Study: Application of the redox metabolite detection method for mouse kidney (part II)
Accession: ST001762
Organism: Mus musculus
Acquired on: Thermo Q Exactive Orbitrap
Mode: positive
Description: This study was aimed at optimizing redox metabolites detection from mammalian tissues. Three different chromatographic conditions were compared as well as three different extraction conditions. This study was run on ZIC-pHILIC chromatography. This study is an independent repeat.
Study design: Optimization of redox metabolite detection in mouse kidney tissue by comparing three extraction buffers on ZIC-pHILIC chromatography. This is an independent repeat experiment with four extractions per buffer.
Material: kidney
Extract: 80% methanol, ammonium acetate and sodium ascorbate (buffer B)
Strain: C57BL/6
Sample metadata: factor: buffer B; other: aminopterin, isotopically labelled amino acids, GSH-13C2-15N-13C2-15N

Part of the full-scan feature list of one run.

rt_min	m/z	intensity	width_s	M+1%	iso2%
0.16	75.102	1.5e5	9	-	-
0.19	74.080	2.4e5	9	-	-
0.26	149.013	2.5e5	100	-	-
0.31	75.103	1.0e5	25	-	-
0.34	88.076	3.3e5	109	-	-
0.84	437.346	9.9e4	99	-	-
1.26	85.076	2.3e5	8	-	-
1.41	74.113	7.5e4	18	-	-
1.59	238.199	9.6e4	34	-	-
1.61	144.982	9.5e5	100	-	-
1.64	146.980	4.0e5	102	-	-
1.69	237.196	6.1e5	64	-	-
1.71	875.789	1.4e5	7	-	-
1.74	88.063	1.1e6	4	-	-
1.74	788.549	9.6e5	15	-	-
1.74	930.424	9.1e5	7	63	-
1.74	603.534	7.9e5	6	-	-
1.74	575.503	7.5e5	6	36	-
1.74	834.529	7.4e5	6	-	-
1.74	900.558	7.3e5	7	-	-
1.74	339.289	6.3e5	6	-	-
1.74	928.590	6.2e5	6	77	-
1.74	867.517	6.1e5	4	-	-
1.74	860.541	6.1e5	7	59	-
1.74	864.578	6.0e5	4	-	-
1.74	623.503	6.0e5	7	52	-
1.74	771.516	4.4e5	4	-	-
1.74	651.534	4.2e5	6	65	-
1.74	387.290	4.0e5	6	-	-
1.74	859.531	3.9e5	6	-	-
1.74	889.574	3.8e5	6	-	-
1.74	858.528	3.6e5	4	-	-
1.74	849.505	2.6e5	6	-	-
1.74	90.282	2.5e5	6	-	-
1.74	90.280	1.9e5	6	-	-
1.76	599.503	6.6e5	10	37	-
1.76	902.395	6.4e5	7	65	-
1.76	885.367	6.0e5	7	-	-
1.76	876.560	5.4e5	6	61	-
1.76	625.519	4.2e5	4	-	-
1.76	902.577	3.3e5	7	-	-
1.76	601.520	3.3e5	6	-	-
1.76	518.493	2.9e5	6	-	-
1.76	747.517	2.8e5	6	-	-
1.76	856.510	2.5e5	6	-	-
1.79	536.503	1.1e6	10	32	-
1.79	576.465	7.1e5	10	-	-
1.79	762.507	4.2e5	17	60	-
1.81	822.599	1.0e6	12	39	-
1.81	738.507	8.8e5	17	66	-
1.81	878.569	8.8e5	12	45	-
1.81	776.557	8.0e5	15	45	-
1.81	90.956	6.0e5	15	-	-
1.81	489.357	5.8e5	9	-	-
1.81	788.520	5.7e5	7	-	-
1.81	860.613	5.4e5	12	43	-
1.81	752.557	5.3e5	10	35	-
1.81	789.553	4.9e5	19	-	-
1.81	90.954	4.8e5	17	-	-
1.81	92.731	4.7e5	20	-	-
1.81	92.283	4.5e5	15	-	-
1.81	92.285	4.2e5	15	-	-
1.81	408.368	3.8e5	13	-	-
1.81	684.201	3.6e5	17	-	-
1.81	538.519	3.5e5	12	-	-
1.81	488.325	3.2e5	10	-	-
1.81	92.620	2.9e5	9	-	-
1.81	85.397	2.6e5	10	-	-
1.81	384.204	2.5e5	9	-	-
1.81	85.171	1.6e5	10	-	-
1.83	888.561	9.8e5	20	-	-
1.83	744.553	9.3e5	12	40	-
1.83	820.583	9.1e5	12	56	-
1.83	89.840	7.6e5	16	-	-
1.83	92.733	5.9e5	17	-	-
1.83	344.261	5.4e5	9	-	-
1.83	89.954	5.2e5	12	-	-
1.83	858.598	5.0e5	7	-	-
1.83	88.288	4.8e5	20	-	-
1.83	741.560	4.0e5	17	-	-
1.83	882.590	3.8e5	7	-	-
1.83	765.617	3.6e5	12	-	-
1.83	92.509	3.4e5	15	-	-
1.83	201.641	3.3e5	15	-	-
1.83	87.841	3.2e5	16	-	-
1.83	92.507	2.8e5	13	-	-
1.83	86.726	2.8e5	16	-	-
1.83	445.330	2.7e5	9	-	-
1.83	81.394	2.6e5	16	-	-
1.83	89.952	2.6e5	19	-	-
1.83	92.619	2.0e5	9	-	-
1.83	85.394	1.6e5	7	-	-
1.86	852.537	1.0e6	15	51	-
1.86	89.842	1.0e6	15	-	-
1.86	772.583	1.0e6	20	-	-
1.86	718.573	9.3e5	22	-	-
1.86	865.589	5.7e5	12	-	-
1.86	716.521	5.5e5	10	-	-
1.86	866.589	5.1e5	19	-	-
1.86	850.594	4.9e5	15	54	-
